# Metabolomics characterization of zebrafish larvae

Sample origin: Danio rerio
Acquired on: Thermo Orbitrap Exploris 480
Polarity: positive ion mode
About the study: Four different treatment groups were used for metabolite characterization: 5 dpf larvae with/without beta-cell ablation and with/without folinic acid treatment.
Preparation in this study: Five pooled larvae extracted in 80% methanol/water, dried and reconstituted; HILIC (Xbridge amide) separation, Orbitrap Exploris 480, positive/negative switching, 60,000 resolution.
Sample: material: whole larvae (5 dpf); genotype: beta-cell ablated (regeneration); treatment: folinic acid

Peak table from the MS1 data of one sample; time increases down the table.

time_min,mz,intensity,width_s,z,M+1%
9.21,332.868,5.4e5,11,-,-
9.21,708.828,3.5e5,11,-,-
9.21,234.897,2.2e5,7,-,-
9.21,318.854,1.4e5,5,-,-
9.21,430.833,1.3e5,4,-,-
9.21,334.866,1.3e5,11,-,-
9.21,436.866,1.1e5,11,-,-
9.21,392.907,1.1e5,9,-,-
9.21,528.796,1.0e5,5,-,-
9.21,376.826,9.2e4,9,-,-
9.21,866.711,9.1e4,7,-,-
9.21,282.980,8.9e4,10,-,-
9.22,695.782,2.6e5,3,-,-
9.22,376.930,1.4e5,5,1,33
9.22,280.941,1.2e5,12,-,-
9.22,332.853,9.3e4,3,-,-
9.22,893.726,8.6e4,4,-,-
9.22,611.855,8.4e4,4,-,-
9.22,312.827,8.0e4,11,-,-
9.23,109.917,7.7e5,5,-,-
9.23,85.076,6.1e5,7,-,-
9.23,100.063,2.3e5,5,-,-
9.23,99.055,1.5e5,7,-,-
9.23,72.068,1.2e5,5,-,-
9.23,471.810,8.7e4,8,-,-
9.24,236.903,9.3e4,6,-,-
9.24,138.919,8.4e4,15,-,-
9.24,77.927,8.2e4,3,-,-
9.27,177.967,7.9e4,6,-,-
9.28,179.064,1.1e5,8,-,-
9.28,280.950,9.5e4,10,-,-
9.30,309.974,9.3e4,14,-,-
9.31,330.819,1.3e5,7,-,-
9.33,174.896,6.1e5,12,-,-
9.33,250.808,9.5e4,7,-,-
9.35,250.153,4.4e5,10,-,-
9.35,249.150,8.0e4,14,-,-
9.36,120.966,6.2e5,3,-,-
9.37,211.194,1.0e5,18,-,-
9.37,454.833,1.0e5,6,-,-
9.38,212.197,5.9e5,16,-,-
9.38,274.910,4.6e5,5,-,-
9.38,356.855,2.2e5,5,-,-
9.38,276.908,1.2e5,4,-,-
9.38,262.969,1.2e5,4,-,-
9.38,288.889,1.1e5,5,-,-
9.38,594.878,1.0e5,3,-,-
9.38,314.845,9.6e4,4,-,-
9.38,260.894,9.5e4,4,-,-
9.39,78.956,5.1e5,3,-,-
9.39,156.042,5.0e5,11,1,9
9.39,196.878,3.3e5,4,-,-
9.39,384.908,3.3e5,4,-,-
9.39,340.882,3.2e5,3,-,-
9.39,496.901,3.1e5,4,-,-
9.39,104.107,1.7e5,10,-,-
9.39,482.885,1.6e5,4,-,-
9.39,103.951,1.5e5,11,-,-
9.39,438.859,1.2e5,3,-,-
9.39,206.926,1.2e5,5,-,-
9.39,298.871,1.1e5,3,-,-
9.39,498.898,8.9e4,3,-,-
9.40,258.936,4.6e5,5,-,-
9.40,480.927,4.3e5,4,1,11
9.40,164.992,2.3e5,7,-,-
9.40,158.922,2.0e5,5,-,-
9.40,466.911,1.7e5,5,-,-
9.40,422.885,1.5e5,4,-,-
9.40,578.904,1.3e5,5,-,-
9.40,282.897,1.3e5,4,-,-
9.40,272.915,1.2e5,5,-,-
9.40,244.920,1.2e5,5,-,-
9.40,260.934,8.6e4,5,-,-
9.40,278.881,8.1e4,4,-,-
9.42,324.908,5.1e5,5,-,-
9.42,562.930,2.4e5,7,1,11
9.42,106.951,1.6e5,14,-,-
9.42,548.914,1.3e5,5,-,-
9.43,368.934,5.0e5,5,1,7
9.43,450.937,3.5e5,8,1,13
9.43,180.904,3.2e5,17,-,-
9.43,406.911,2.6e5,5,-,-
9.43,532.940,2.5e5,6,1,13
9.43,266.923,1.9e5,15,-,-
9.43,570.917,1.8e5,7,-,-
9.43,488.914,1.6e5,6,-,-
9.43,246.996,1.5e5,15,-,-
9.43,293.054,1.3e5,6,-,-
9.43,644.934,1.3e5,8,-,-
9.43,310.892,1.2e5,5,-,-
9.43,234.179,1.1e5,9,-,-
9.43,586.891,1.1e5,5,-,-
9.43,216.015,8.4e4,10,-,-
9.43,104.987,8.2e4,3,-,-
9.44,188.954,6.8e5,12,-,-
9.44,546.956,5.2e5,7,1,15
9.44,628.959,2.8e5,7,1,14
9.44,228.946,1.8e5,13,-,-
9.44,614.943,1.3e5,7,-,-
9.44,652.920,1.2e5,7,-,-
